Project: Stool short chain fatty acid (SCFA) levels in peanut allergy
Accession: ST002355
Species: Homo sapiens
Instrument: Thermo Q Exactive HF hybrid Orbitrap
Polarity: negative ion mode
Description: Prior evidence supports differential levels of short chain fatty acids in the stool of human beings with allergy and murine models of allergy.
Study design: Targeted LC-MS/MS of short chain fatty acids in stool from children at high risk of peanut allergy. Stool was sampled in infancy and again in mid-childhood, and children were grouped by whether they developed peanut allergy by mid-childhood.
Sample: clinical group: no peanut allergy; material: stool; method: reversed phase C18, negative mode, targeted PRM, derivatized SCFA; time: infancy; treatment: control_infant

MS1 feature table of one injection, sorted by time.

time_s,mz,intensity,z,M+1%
250,321.9037,1.8e4,-,-
250,208.8367,1.7e4,-,-
250,283.9293,1.4e4,-,-
250,153.9323,1.4e4,-,-
250,216.8889,1.2e4,-,-
250,276.9222,1.2e4,-,-
250,154.0136,1.0e4,-,-
250,179.0342,1.0e4,-,-
250,316.8874,9.6e3,-,-
250,291.9889,9.2e3,-,-
250,283.9134,2.7e4,-,-
250,286.9081,2.4e4,-,-
250,365.8892,1.4e4,-,-
250,355.8555,1.2e4,-,-
250,265.9277,1.1e4,-,-
250,281.8548,9.3e3,-,-
250,236.9120,1.4e4,-,-
250,353.8568,1.3e4,-,-
250,272.8898,1.2e4,-,-
250,355.8935,9.6e3,-,-
250,179.8412,2.2e4,-,-
250,388.8913,1.6e4,-,-
250,437.8487,1.4e4,-,-
250,191.1071,1.3e4,-,-
251,222.9058,1.6e4,-,-
251,216.8707,1.2e4,-,-
251,256.8949,1.1e4,-,-
251,216.8983,1.1e4,-,-
251,192.8898,8.9e3,-,-
251,235.8614,2.0e4,-,-
251,177.9402,9.5e3,-,-
251,207.8773,1.5e4,-,-
251,172.9817,1.2e4,-,-
251,199.0970,1.1e4,-,-
251,216.0127,1.8e4,-,-
251,251.1482,8.2e3,-,-
252,184.8891,1.6e4,-,-
252,249.9187,1.3e4,-,-
252,299.8412,1.1e4,-,-
252,315.8638,2.8e4,-,-
252,237.8973,2.0e4,-,-
252,282.9496,1.9e4,-,-
252,171.8309,1.8e4,-,-
252,377.8575,1.3e4,-,-
252,172.9289,1.1e4,-,-
252,305.8851,9.6e3,-,-
252,247.9623,8.6e3,-,-
252,255.9218,8.5e3,-,-
252,190.0140,2.5e4,-,-
252,443.8656,2.1e4,-,-
252,301.9343,1.8e4,-,-
252,211.8303,1.8e4,-,-
252,267.8870,1.7e4,-,-
252,369.9056,1.7e4,-,-
252,219.9308,1.5e4,-,-
252,359.8527,1.3e4,-,-
252,173.8282,1.2e4,-,-
252,396.8820,1.1e4,-,-
252,276.9864,8.3e3,-,-
252,403.8784,1.6e4,-,-
252,191.8671,1.0e4,-,-
253,259.8161,2.9e4,-,-
253,377.8671,2.2e4,-,-
253,267.9087,1.6e4,-,-
253,221.8421,1.4e4,-,-
253,183.9124,1.2e4,-,-
253,312.8583,1.1e4,-,-
253,268.8684,1.1e4,-,-
253,287.8690,9.5e3,-,-
253,216.8715,9.4e3,-,-
253,180.9118,7.2e3,-,-
253,283.9469,1.1e4,-,-
253,180.9295,1.1e4,-,-
253,169.0498,9.9e3,-,-
254,244.9601,1.2e4,-,-
254,333.8775,1.1e4,-,-
254,322.9043,9.9e3,-,-
254,156.9149,1.8e4,-,-
254,216.9090,1.2e4,-,-
254,323.1110,1.0e4,-,-
254,172.8671,9.7e3,-,-
254,264.9138,8.9e3,-,-
254,308.8901,7.7e3,-,-
254,370.8866,1.6e4,-,-
254,345.8642,1.2e4,-,-
254,345.9018,1.1e4,-,-
254,271.9242,9.6e3,-,-
254,482.8118,8.2e3,-,-
255,433.8710,2.6e4,-,-
255,383.8514,1.7e4,-,-
255,235.9920,1.4e4,-,-
255,342.8551,1.1e4,-,-
255,154.0500,8.8e3,-,-
255,311.9345,8.7e3,-,-
255,346.8670,1.1e4,-,-
255,174.9975,1.0e4,-,-
255,223.9177,9.7e3,-,-
255,272.8803,7.6e3,-,-
255,186.1129,1.2e4,-,-
255,251.1481,8.8e3,-,-
255,344.8219,8.5e3,-,-
256,208.9827,9.6e3,-,-
256,292.8702,9.1e3,-,-
256,210.9831,9.1e3,-,-
256,172.9288,8.6e3,-,-
256,367.8152,8.5e3,-,-
256,179.9804,7.3e3,-,-
256,399.9199,1.8e4,-,-
256,174.9141,1.5e4,-,-
256,284.0889,1.4e4,-,-
256,238.8897,1.0e4,-,-
256,186.9386,8.3e3,-,-
256,187.0605,7.4e3,-,-
256,427.8584,2.3e4,-,-
256,168.9466,8.9e3,-,-
256,200.8802,8.7e3,-,-
256,216.8685,8.4e3,-,-
256,369.9219,7.0e3,-,-
257,244.9852,9.7e3,-,-
257,228.9938,8.9e3,-,-
257,275.9938,8.3e3,-,-
257,255.0331,7.7e3,-,-
257,351.9010,1.3e4,-,-
257,250.9156,9.2e3,-,-
257,189.8883,9.1e3,-,-
257,316.8746,9.0e3,-,-
257,213.8967,8.8e3,-,-
257,327.0011,7.1e3,-,-
257,268.9207,6.8e3,-,-
257,317.9513,7.8e3,-,-
257,195.9240,1.1e4,-,-
257,242.8996,9.3e3,-,-
258,306.8589,1.0e4,-,-
258,244.8999,9.5e3,-,-
258,234.7612,8.9e3,-,-
258,169.0861,8.2e3,-,-
258,171.8311,2.1e4,-,-
258,223.9018,1.9e4,-,-
258,191.9310,1.3e4,-,-
258,223.9177,1.2e4,-,-
258,150.9459,1.1e4,-,-
258,200.9400,1.0e4,-,-
258,155.0704,8.9e3,-,-
258,182.9879,8.8e3,-,-
258,355.8936,8.6e3,-,-
258,386.8624,8.6e3,-,-
258,200.8896,8.5e3,-,-
258,344.8220,8.1e3,-,-
258,154.0136,7.7e3,-,-
259,186.8873,8.9e3,-,-
259,266.9096,8.0e3,-,-
259,186.8920,8.7e3,-,-
259,159.0847,8.1e3,-,-
259,362.9026,8.9e3,-,-
259,272.8803,7.7e3,-,-
259,287.8690,7.3e3,-,-
259,168.9472,7.1e3,-,-
259,235.8612,2.0e4,-,-
259,187.0137,1.8e4,-,-
259,174.9140,1.5e4,-,-
259,276.9222,8.9e3,-,-
259,173.8282,7.6e3,-,-
260,223.9019,2.0e4,-,-
260,159.9643,1.6e4,-,-
260,160.9142,7.5e3,-,-
260,171.8311,1.9e4,-,-
260,236.9120,9.2e3,-,-
260,290.9032,9.1e3,-,-
260,319.8884,7.4e3,-,-
260,171.9403,9.9e3,-,-
260,319.9836,1.6e4,-,-
260,282.9535,1.5e4,-,-
260,199.0970,1.3e4,-,-
260,237.9242,9.3e3,-,-
260,215.0920,7.6e3,-,-
261,369.9217,9.1e3,-,-
261,282.9364,7.9e3,-,-
261,310.8873,7.2e3,-,-
261,216.8888,6.9e3,-,-
261,264.9138,6.3e3,-,-
261,321.9425,1.8e4,-,-
261,176.9513,1.4e4,-,-
261,168.9477,1.1e4,-,-
261,316.8968,1.1e4,-,-
261,298.9406,9.2e3,-,-
261,250.9646,8.9e3,-,-
261,328.8946,2.1e4,-,-
261,190.0139,2.0e4,-,-
261,207.9842,1.2e4,-,-
261,163.8460,9.0e3,-,-
261,341.9056,8.3e3,-,-
261,306.8589,8.3e3,-,-
261,235.9902,1.9e4,-,-
261,171.0267,1.8e4,-,-
261,249.9047,9.3e3,-,-
261,247.9624,7.9e3,-,-
261,492.8057,7.7e3,-,-
261,216.8703,7.0e3,-,-
262,320.9037,1.9e4,-,-
262,180.9298,1.2e4,-,-
262,246.1637,1.1e4,-,-
262,226.9002,1.1e4,-,-
262,191.9283,9.1e3,-,-
262,256.9205,6.2e3,-,-
262,417.9253,6.9e3,-,-
263,411.8549,1.1e4,-,-
263,168.9474,1.1e4,-,-
263,321.9115,8.7e3,-,-
263,176.8998,6.7e3,-,-
263,317.9513,8.9e3,-,-
263,192.8897,7.6e3,-,-
263,160.9136,6.9e3,-,-
263,265.0306,2.2e4,-,-
263,214.0329,9.1e3,-,-
263,235.8625,1.6e4,-,-
263,216.8983,1.1e4,-,-
263,386.8624,9.2e3,-,-
263,164.8352,8.8e3,-,-
263,319.8885,8.3e3,-,-
263,436.8772,7.3e3,-,-
263,282.8800,6.8e3,-,-
264,256.8950,1.2e4,-,-
264,226.8989,1.0e4,-,-
264,161.8489,6.9e3,-,-
264,292.8702,7.7e3,-,-
264,359.8621,7.0e3,-,-
264,405.8764,9.5e3,-,-
264,152.0343,8.5e3,-,-
264,320.8710,8.4e3,-,-
264,247.8846,7.8e3,-,-
265,302.8991,2.7e4,-,-
265,198.0459,8.7e3,-,-
265,160.9134,8.4e3,-,-
265,296.8901,8.1e3,-,-
265,189.8883,7.9e3,-,-
265,174.9141,1.3e4,-,-
265,242.8996,7.7e3,-,-
265,150.9335,6.1e3,-,-
265,235.8599,1.6e4,-,-
265,206.8397,9.7e3,-,-
265,322.1157,8.3e3,-,-
265,237.9073,7.8e3,-,-
266,190.0139,1.9e4,-,-
266,172.9289,9.5e3,-,-
266,274.9603,7.0e3,-,-
266,259.9094,1.1e4,-,-
266,154.0136,9.3e3,-,-
266,159.0846,8.7e3,-,-
266,286.9122,8.3e3,-,-
266,171.9403,6.0e3,-,-
266,173.8282,5.9e3,-,-
266,231.8710,7.9e3,-,-
266,275.9938,7.5e3,-,-
266,163.8460,7.5e3,-,-
266,179.9804,7.3e3,-,-
266,244.9852,1.1e4,-,-
266,207.9755,9.8e3,-,-
266,181.0157,9.0e3,-,-
266,168.9478,8.8e3,-,-
266,267.9237,6.9e3,-,-
267,171.8311,1.7e4,-,-
267,210.9495,1.3e4,-,-
267,255.9508,9.3e3,-,-
267,226.9000,1.2e4,-,-
267,180.9293,9.4e3,-,-
267,316.8969,9.3e3,-,-
267,160.9139,9.2e3,-,-
267,251.0147,9.1e3,-,-
267,153.9323,8.8e3,-,-
267,323.9091,6.4e3,-,-
267,162.9815,6.0e3,-,-
267,181.9167,1.7e4,-,-
267,204.9662,1.1e4,-,-
267,200.1286,1.0e4,-,-
267,234.9340,8.2e3,-,-
267,296.8903,7.5e3,-,-
267,222.9153,2.8e4,-,-
267,426.8072,9.1e3,-,-
267,249.9047,8.1e3,-,-
267,379.8395,7.5e3,-,-
267,306.8589,7.2e3,-,-
267,208.9732,6.8e3,-,-
267,297.8272,5.9e3,-,-
268,185.0061,1.2e4,-,-
268,179.0342,8.3e3,-,-
268,214.1444,7.5e3,-,-
268,154.0500,6.2e3,-,-
268,235.8612,1.9e4,-,-
268,359.8526,1.0e4,-,-
268,300.9191,8.4e3,-,-
268,186.8873,7.4e3,-,-
268,492.8059,7.2e3,-,-
268,220.9235,6.7e3,-,-
268,308.0889,9.6e3,-,-
268,159.9810,8.1e3,-,-
268,160.9136,8.1e3,-,-
268,327.8597,5.9e3,-,-
268,369.9218,1.1e4,-,-
268,223.9177,8.7e3,-,-
268,268.9208,7.2e3,-,-
268,284.8862,6.9e3,-,-
269,154.9952,2.7e4,-,-
269,164.8352,1.1e4,-,-
269,255.0332,9.5e3,-,-
269,327.0012,8.3e3,-,-
269,189.8883,7.5e3,-,-
269,266.9098,7.2e3,-,-
269,264.9285,1.1e4,-,-
269,239.0671,8.5e3,-,-
269,155.0704,7.4e3,-,-
269,341.9056,7.3e3,-,-
269,391.8881,7.1e3,-,-
269,247.9623,6.5e3,-,-
269,174.9140,1.5e4,-,-
269,182.9209,1.3e4,-,-
269,272.8803,9.4e3,-,-
269,222.9833,8.8e3,-,-
269,353.8568,8.3e3,-,-
269,366.8699,7.7e3,-,-
269,250.9156,6.4e3,-,-
270,210.9831,1.1e4,-,-
270,238.8897,1.0e4,-,-
270,168.9479,9.0e3,-,-
270,191.9287,8.8e3,-,-
270,189.0295,6.7e3,-,-
270,196.9565,6.6e3,-,-
270,292.8702,6.6e3,-,-
270,367.9066,8.6e3,-,-
270,217.1077,5.9e3,-,-
270,190.0139,2.2e4,-,-
270,216.0128,1.6e4,-,-
270,319.8881,7.4e3,-,-
270,221.8421,7.3e3,-,-
270,182.9879,7.0e3,-,-
270,314.8508,6.8e3,-,-
270,249.9418,6.6e3,-,-
270,295.1047,1.5e4,-,-
270,298.9410,7.4e3,-,-
270,355.8935,6.3e3,-,-
270,278.8532,6.3e3,-,-
270,266.8823,6.0e3,-,-
271,353.8571,8.8e3,-,-
271,290.9032,8.6e3,-,-
271,186.9386,7.5e3,-,-
271,242.8997,6.4e3,-,-
271,400.0999,1.5e4,-,-
271,224.8825,8.6e3,-,-
271,153.9323,8.5e3,-,-
271,282.9364,7.7e3,-,-
271,171.9403,7.3e3,-,-
271,288.9533,6.7e3,-,-
271,154.0500,6.5e3,-,-
271,225.0073,2.5e4,-,-
271,345.9018,8.4e3,-,-
271,290.0233,6.2e3,-,-
271,396.8819,1.1e4,-,-
271,160.9141,9.3e3,-,-
271,405.8765,7.4e3,-,-
271,187.0605,7.0e3,-,-
271,298.9410,6.8e3,-,-
271,333.0182,6.6e3,-,-
272,231.8709,7.2e3,-,-
272,276.9218,6.5e3,-,-
272,166.9070,6.9e3,-,-
272,161.0446,5.8e3,-,-
273,208.9827,1.1e4,-,-
273,325.9065,6.8e3,-,-
273,287.9161,6.5e3,-,-
273,160.9131,8.0e3,-,-
273,195.9065,8.3e3,-,-
273,201.9056,8.1e3,-,-
273,323.9092,7.7e3,-,-
273,173.8282,7.2e3,-,-
273,341.9056,7.1e3,-,-
273,179.9804,6.4e3,-,-
273,355.8554,1.1e4,-,-
273,286.9121,5.9e3,-,-
274,169.0498,1.1e4,-,-
274,272.8803,8.5e3,-,-
274,251.1482,7.5e3,-,-
274,228.9938,7.3e3,-,-
274,274.9603,8.0e3,-,-
274,216.8888,7.7e3,-,-
274,327.0012,7.7e3,-,-
274,231.8710,7.1e3,-,-
274,293.0611,1.6e4,-,-
274,259.0137,1.5e4,-,-
274,226.8974,7.5e3,-,-
274,321.9117,6.9e3,-,-
274,168.9475,8.0e3,-,-
274,289.8903,7.7e3,-,-
274,310.8874,5.7e3,-,-
275,418.8460,8.3e3,-,-
275,290.8735,6.6e3,-,-
275,159.0847,6.4e3,-,-
275,162.9816,6.3e3,-,-
275,342.9476,1.2e4,-,-
275,204.9662,1.1e4,-,-
275,239.8965,1.0e4,-,-
275,160.9139,8.9e3,-,-
